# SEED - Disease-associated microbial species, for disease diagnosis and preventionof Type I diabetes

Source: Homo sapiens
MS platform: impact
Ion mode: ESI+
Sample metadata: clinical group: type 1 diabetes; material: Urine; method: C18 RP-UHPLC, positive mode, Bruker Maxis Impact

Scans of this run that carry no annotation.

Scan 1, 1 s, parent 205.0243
**> 33 %** 84.9605,98.9865
**8–33 %** 116.9984,163.0032,174.9852,144.9928,135.0069,181.0120,102.9708,153.0204,184.9691
**≤ 8 %** 156.9743,120.9803,120.9525,138.9629,180.9873

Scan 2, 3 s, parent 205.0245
**> 33 %** 84.9605,98.9870
**8–33 %** 116.9966,144.9926,163.0009,174.9849,102.9711,135.0088,181.0132,156.9736,120.9812,153.0168,138.9634
**≤ 8 %** 184.9685,120.9514,174.9627

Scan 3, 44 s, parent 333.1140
**> 33 %** 149.0587,157.0831
**8–33 %** 105.0335,202.0680,223.0474,203.0230,150.0631,250.9377,248.9723
**≤ 8 %** 167.0015,187.0260,133.0165,205.0385,290.0226,221.0313,151.0309,148.9889,158.9278,185.0130,258.9651,244.0519,191.0562

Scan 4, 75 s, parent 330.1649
**> 33 %** 149.0592
**8–33 %** 105.0331,197.1279
**≤ 8 %** 196.0286,224.0231,145.0275,229.0365,286.9320,98.9893,242.0336,268.9220,150.0633,162.0235,163.0984,84.9616,178.0146,177.0523,302.0294

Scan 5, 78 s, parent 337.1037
**> 33 %** 258.9627,250.9373,232.9284,337.1031,214.9172
**8–33 %** 158.9270,120.0809,198.9964,176.9368,127.0753,194.9482,233.9679,186.9219,204.9342,217.0057,276.9709,222.9448,240.9535,210.0427,166.0880,85.0673,259.9607

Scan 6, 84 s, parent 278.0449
**> 33 %** 210.0432,228.0540,234.9501,192.0320
**8–33 %** 252.9609,174.0229,254.0348,216.9411,180.0317,236.0197,236.9459,105.0327,162.0220,120.0808,245.0328,198.0395,272.0430,235.9504,198.9303,199.0279,211.0468,201.0441

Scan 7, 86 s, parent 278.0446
**> 33 %** 210.0431,228.0538,234.9499,192.0324
**8–33 %** 252.9609,174.0217,216.9394,254.0326,236.0214,236.9486,163.0072,180.0292,162.0221,181.0179,198.9309,245.0342,233.9697
**≤ 8 %** 211.0457,183.0307,229.0567,235.9504,272.0456

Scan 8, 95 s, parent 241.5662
**> 33 %** 105.0340
**8–33 %** 130.0492,106.0373,97.9918,192.0338,142.0177
**≤ 8 %** 77.0391,210.0441,116.0026,134.0963,95.0483,91.0565,236.0598,180.0652,134.0132,206.0490,224.0603,198.9977,84.0450,218.0463,160.0265,84.9615

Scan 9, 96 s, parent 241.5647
**> 33 %** 105.0336
**8–33 %** 130.0496,116.0010,97.9920,84.0449
**≤ 8 %** 106.0377,236.0571,210.0420,160.0276,95.0499,218.0459,77.0394,192.0332,142.0162,203.0330,206.0460,91.0556,221.0437,134.0127,228.0532,187.0293,124.0057

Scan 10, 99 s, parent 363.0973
**> 33 %** 277.0858,259.0747,236.0587
**8–33 %** 260.0594,116.0009,278.0826,206.0485,218.0482,160.0262,97.9919,105.0327,210.0441,192.0335,142.0179,224.0597,152.0247,178.0382,242.0476,188.0398,295.0939
**≤ 8 %** 134.0117,91.0555

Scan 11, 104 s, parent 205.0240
**> 33 %** 84.9592,98.9859
**8–33 %** 116.9971,135.0061,142.0180,160.0285,163.0027,174.9845,144.9912,91.0543,102.9694,153.0179,162.0551,97.9936
**≤ 8 %** 124.0063,184.9677,181.0126,121.9907,56.9665,178.0362,166.9551,120.9788

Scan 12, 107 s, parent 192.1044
**> 33 %** 91.0543,142.0167,160.0279,124.0072
**8–33 %** 158.0131,140.0013,92.0578,107.0496,176.0227,162.0559,135.0428
**≤ 8 %** 167.0102,96.0139,156.0570,69.0709,121.9912,104.8680,147.0461,115.0761,178.0389,97.0654,161.0324

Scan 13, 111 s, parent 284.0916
**> 33 %** 91.0549,277.0858,259.0753,160.0280,142.0179
**8–33 %** 130.0497,97.9927,203.0325,221.0423,236.0587,217.0385,124.0076,235.0467,260.0632,116.0026,218.0477,224.0587,206.0484,192.0325,185.0221,134.0125,212.0230

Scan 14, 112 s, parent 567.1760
**> 33 %** 277.0858,259.0727
**8–33 %** 344.1279,278.0880,567.1761,303.0681,479.1922,312.0700
**≤ 8 %** 260.0762,309.0837,523.1898,295.0950,321.0763,287.1009,339.0864,395.1311,446.8655,480.1989,279.0868,296.0889,432.9707,236.0572

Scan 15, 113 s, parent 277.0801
**> 33 %** 234.9513
**8–33 %** 252.9613,216.9415,258.9642,235.9511,233.9643
**≤ 8 %** 250.9368,158.9266,198.9298,253.9587,176.9423,236.9503,254.9609,97.9932,199.9283,234.9065,252.9264

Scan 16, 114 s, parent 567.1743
**> 33 %** 277.0858,259.0746
**8–33 %** 567.1726,278.0867,344.1258
**≤ 8 %** 260.0697,309.0812,303.0688,295.0951,206.0497,523.1841,287.1023,507.0967,321.0707,339.0836,395.1255,446.8635,518.9937,312.0685,160.0267,345.1046,236.0595

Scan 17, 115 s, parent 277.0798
**> 33 %** 234.9506
**8–33 %** 252.9612,235.9500,216.9381,236.9475,198.9316
**≤ 8 %** 158.9265,258.9625,176.9397,217.0378,233.9652,186.9241,198.0273,218.9389,165.0218,91.0545,194.9500,84.9604,199.0265,232.0808,250.9407,212.9318

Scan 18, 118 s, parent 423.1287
**> 33 %** 277.0852,259.0744
**8–33 %** 278.0866,260.0746,206.0459,218.0489
**≤ 8 %** 236.0593,224.0592,321.0760,339.0863,142.0159,295.0952,363.0841,116.0013,160.0286,245.0683,97.9903,277.0331,188.0380,192.0415,221.0671,345.0670

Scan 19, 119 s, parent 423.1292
**> 33 %** 277.0850,259.0744
**8–33 %** 278.0851,260.0594,116.0018,236.0553
**≤ 8 %** 363.0789,134.0100,295.0952,206.0468,339.0837,321.0758,218.0487,224.0555,245.0703,142.0205,97.9901,320.0899,133.1038,192.0340,211.0519,188.0351

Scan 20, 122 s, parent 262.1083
**> 33 %** 130.0489,91.0544,84.0444
**8–33 %** 144.9894,163.0022,84.9597,98.9865,136.0742,234.9521,181.0107,157.0750,158.0624,116.9975,147.0756,244.9365,236.9495,120.0835,200.9921
**≤ 8 %** 175.0883,121.0632,129.0606,175.0671

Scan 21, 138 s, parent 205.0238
**> 33 %** 84.9603,98.9868
**8–33 %** 116.9963,163.0022,174.9832,135.0062,144.9899,102.9699,181.0101,138.9648,184.9686
**≤ 8 %** 156.9760,56.9692,142.0186,120.9807,81.0700,105.0701,153.0167,81.9606

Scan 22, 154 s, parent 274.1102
**> 33 %** 234.9515,252.9633
**8–33 %** 105.0699,216.9393,116.0700,198.9286,133.0651,137.0585,158.9287,151.0770,135.0778,176.9398
**≤ 8 %** 91.0526,235.9542,238.0355,266.0316,130.0642,109.0639,177.0523,232.9259,145.0296,104.0544

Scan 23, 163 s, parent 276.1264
**> 33 %** 234.9507,135.0798,163.0744
**8–33 %** 252.9619,93.0697,117.0693,216.9411,121.0649,198.9296,107.0496,107.0845,181.0863,235.9510
**≤ 8 %** 79.0556,91.0558,236.9489,136.0843,145.0654,148.1119,153.0917,84.9586,99.0471

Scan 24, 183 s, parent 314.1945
**> 33 %** 217.0747,149.0592,199.0629
**8–33 %** 93.0703,229.0738,314.1973,105.0340,85.0313,243.0543,181.0516,235.0853,261.0641,127.1120,218.0784,91.0554,215.0571,225.0439,273.0634,188.0695,105.0708,243.0914,250.9368

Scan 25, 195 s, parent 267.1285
**> 33 %** 134.0961
**8–33 %** 162.0912,120.0800,191.0694,161.1069,144.9928,163.0032,197.1283,84.9609
**≤ 8 %** 163.0739,98.9887,181.0131,116.9961,135.0997,199.0629,148.0499,217.0729,84.0824,121.0838,192.0743,130.0479,135.0091

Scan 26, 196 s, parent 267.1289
**> 33 %** 134.0961
**8–33 %** 161.1069,162.0909,191.0692,163.0023,144.9918,84.9606,163.0743,197.1277,98.9873
**≤ 8 %** 217.0738,181.0135,131.0492,151.0756,135.1005,120.0799,116.9965,84.0809,135.0083,197.0783,148.0504,192.0746

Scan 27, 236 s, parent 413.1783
**> 33 %** 237.1452,235.1295
**8–33 %** 411.1930,329.1306,238.1509,313.1365,236.1345,221.1561,239.1619,413.1842
**≤ 8 %** 217.0309,303.1110,410.2133,177.1253,311.1145,93.0726,161.1324,199.0194,95.0844,145.1024,175.1147,285.1830

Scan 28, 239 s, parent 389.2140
**> 33 %** 389.2130
**8–33 %** 331.2074
**≤ 8 %** 195.1359,135.1153,179.1434,153.1279,133.0994,211.0669,345.1570,332.2162,197.1504,95.0844,177.1273,149.0960,285.0963,295.1231,287.0523,205.0353,173.0959,303.1142,213.1504,255.1406

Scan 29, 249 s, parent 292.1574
**> 33 %** 201.0541
**8–33 %** 115.0543,143.0482,171.0431,202.0569,173.0581,159.0438
**≤ 8 %** 258.9613,116.0564,172.0493,135.0430,147.0791,77.0051,135.1164

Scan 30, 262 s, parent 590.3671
**> 33 %** 590.3691,414.3356
**8–33 %** 415.3361
**≤ 8 %** 371.2083,369.1964,353.2006,351.1809,147.1186,261.2162,133.0988,231.1403,370.1928,430.2910,141.0190,355.2650,119.0856,416.2948,352.1927,189.1635,159.0304,136.1177,309.1242

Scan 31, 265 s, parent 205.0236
**> 33 %** 84.9599,98.9864,144.9922
**8–33 %** 116.9974,163.0018,135.0065,102.9699,181.0108
**≤ 8 %** 153.0226,105.0700,81.9610,120.9809,174.9817

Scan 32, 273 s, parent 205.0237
**> 33 %** 84.9600,98.9874
**8–33 %** 116.9976,144.9900,163.0024,135.0078,102.9711,181.0120,174.9828,153.0193
**≤ 8 %** 81.9622,91.0537,120.9803

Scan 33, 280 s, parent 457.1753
**> 33 %** 299.1512,281.1424
**8–33 %** 317.1627,209.1176,263.1306,279.1598,454.2920,300.1555,455.2969,304.1302,251.1287,318.1652,251.0996
**≤ 8 %** 282.1454,339.1107,455.1667,455.2562,279.1253,177.0090,269.1081,264.1355,190.9861

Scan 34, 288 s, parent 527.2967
**> 33 %** 255.2098,273.2213
**8–33 %** 256.2141,215.1787,141.0172,274.2248,351.1854
**≤ 8 %** 489.2445,135.1168,159.1177,173.1317,257.2247,145.1031,61.0425,199.1492,414.2989,199.0221,133.1003,291.2296,201.1645,255.1706,147.1173

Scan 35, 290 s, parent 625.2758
**> 33 %** 583.2529,622.0271,414.3004
**8–33 %** 233.0073,584.2567,623.0308,541.2333,415.3029,339.2674,381.3134,251.0162,463.1984,209.0070,565.2431,523.2230,540.0062,481.2112,453.2148,505.2173,190.9955,437.2231,566.2473

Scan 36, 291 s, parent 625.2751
**> 33 %** 583.2540,622.0289,233.0064
**8–33 %** 584.2577,541.2322,623.0287,251.0181,209.0074,414.3018,190.9969,481.2078,565.2383,463.1988,214.9955,205.0125,505.2092,381.3130
**≤ 8 %** 523.2317,539.9990,172.9852,177.0172,293.0284

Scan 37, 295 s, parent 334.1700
**> 33 %** 149.0597,250.9385
**8–33 %** 105.0338,232.9268,158.9277,214.9174,194.9509,204.9330,222.9451,228.1449,176.9375,186.9200,258.9620
**≤ 8 %** 150.0639,84.9597,268.9500,198.9977,246.1555,237.1503,159.1185,276.9766

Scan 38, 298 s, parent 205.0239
**> 33 %** 84.9602,98.9872
**8–33 %** 116.9964,144.9916,163.0017,102.9697,135.0085,181.0112
**≤ 8 %** 153.0195,174.9860

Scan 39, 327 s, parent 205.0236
**> 33 %** 84.9600,98.9869
**8–33 %** 144.9923,135.0082,163.0010,116.9976,102.9693,153.0202,181.0097
**≤ 8 %** 120.9831,174.9816

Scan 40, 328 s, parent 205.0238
**> 33 %** 84.9602,98.9868,116.9973
**8–33 %** 135.0067,163.0003,144.9924,102.9711
**≤ 8 %** 120.9784,181.0142,153.0164

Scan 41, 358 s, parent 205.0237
**> 33 %** 84.9603,98.9860
**8–33 %** 116.9979,144.9922,163.0014,135.0076,102.9699,153.0201
**≤ 8 %** 81.9604,181.0116

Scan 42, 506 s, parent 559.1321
**> 33 %** 559.1326
**≤ 8 %** 330.8817,308.9047,240.9118,220.9369,216.9191

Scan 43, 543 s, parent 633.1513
**> 33 %** 337.1039,633.1497
**8–33 %** 338.1081,226.9522,158.9630
**≤ 8 %** 90.9779,362.8562

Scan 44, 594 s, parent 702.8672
**> 33 %** 226.9516
**8–33 %** 158.9647,362.9296,644.0046
**≤ 8 %** 294.9355,129.9869,337.1005,90.9741

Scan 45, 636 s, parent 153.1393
**> 33 %** 153.1384
**8–33 %** 125.1084

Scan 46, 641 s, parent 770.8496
**> 33 %** 226.9516
**8–33 %** 362.9270,158.9650,430.9175
**≤ 8 %** 90.9780,265.9649,294.9404,227.9582,226.9091,363.9295,216.9191,132.9876

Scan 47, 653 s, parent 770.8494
**> 33 %** 226.9517
**8–33 %** 362.9272,158.9643,430.9149,294.9387
**≤ 8 %** 265.9636,227.9508,90.9758,363.9302,498.9115,216.9213,120.9853

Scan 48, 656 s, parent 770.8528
**> 33 %** 226.9512
**8–33 %** 362.9259,158.9638,430.9165
**≤ 8 %** 227.9561,294.9382,265.9639,90.9785,216.9259

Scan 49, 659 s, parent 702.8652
**> 33 %** 226.9513
**8–33 %** 158.9638,362.9262,90.9762
**≤ 8 %** 294.9395,430.9150,228.9577,227.9549,265.9617,129.9896,295.9693,256.9617,363.9267

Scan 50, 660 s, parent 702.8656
**> 33 %** 226.9511
**8–33 %** 158.9636,362.9269,90.9771
**≤ 8 %** 294.9377,430.9146,227.9579,120.9886

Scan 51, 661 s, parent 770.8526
**> 33 %** 226.9514
**8–33 %** 362.9261,158.9639,430.9154
**≤ 8 %** 294.9370,90.9760,227.9548,129.9908,265.9653,364.9314,216.9247

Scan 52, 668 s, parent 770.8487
**> 33 %** 226.9516
**8–33 %** 362.9260,158.9650,430.9144
**≤ 8 %** 294.9373,227.9548,90.9768,265.9628,498.9015,120.9855,363.9294,256.9622

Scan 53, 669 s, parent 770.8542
**> 33 %** 226.9517
**8–33 %** 362.9262,430.9160,158.9639
**≤ 8 %** 294.9391,90.9774,227.9550,265.9614,363.9359,498.9022,216.9232

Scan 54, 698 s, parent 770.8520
**> 33 %** 226.9516
**8–33 %** 362.9276,430.9144,158.9642
**≤ 8 %** 294.9395,90.9772,227.9551,265.9639,498.9048,431.9240,256.9606

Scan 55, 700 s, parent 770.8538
**> 33 %** 226.9517
**8–33 %** 362.9269,158.9637,430.9148,294.9412
**≤ 8 %** 265.9624,90.9769,227.9550,498.8940,431.9170

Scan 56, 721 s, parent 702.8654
**> 33 %** 226.9518
**8–33 %** 158.9644,362.9253,90.9776
**≤ 8 %** 294.9409,227.9540,430.9142

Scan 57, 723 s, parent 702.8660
**> 33 %** 226.9518
**8–33 %** 158.9641,362.9266
**≤ 8 %** 90.9768,294.9380,430.9134,228.9574

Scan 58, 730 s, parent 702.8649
**> 33 %** 226.9517
**8–33 %** 158.9646,362.9268
**≤ 8 %** 430.9156,90.9771,294.9392,227.9551

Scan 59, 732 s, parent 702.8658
**> 33 %** 226.9518
**8–33 %** 158.9647,362.9271
**≤ 8 %** 430.9130,294.9406,90.9770,227.9560

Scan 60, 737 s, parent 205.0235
**> 33 %** 84.9599,98.9862
**8–33 %** 144.9919,102.9699,135.0074,163.0012,116.9976,181.0127
**≤ 8 %** 120.9808,153.0160,116.9750,132.9702,136.9849,138.9893

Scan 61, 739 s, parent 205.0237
**> 33 %** 84.9600,98.9866,116.9963
**8–33 %** 163.0023,102.9704,135.0073,144.9920,181.0140,153.0171
**≤ 8 %** 120.9806,101.9858

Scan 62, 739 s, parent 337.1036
**> 33 %** 250.9379,232.9265,214.9171,158.9272
**8–33 %** 176.9371,194.9484,186.9214,204.9333,222.9422,337.1038,84.9592,268.9475
**≤ 8 %** 140.9154,170.9287,251.9390,240.9493,254.9223,252.9388,264.9617,233.9266,102.9717
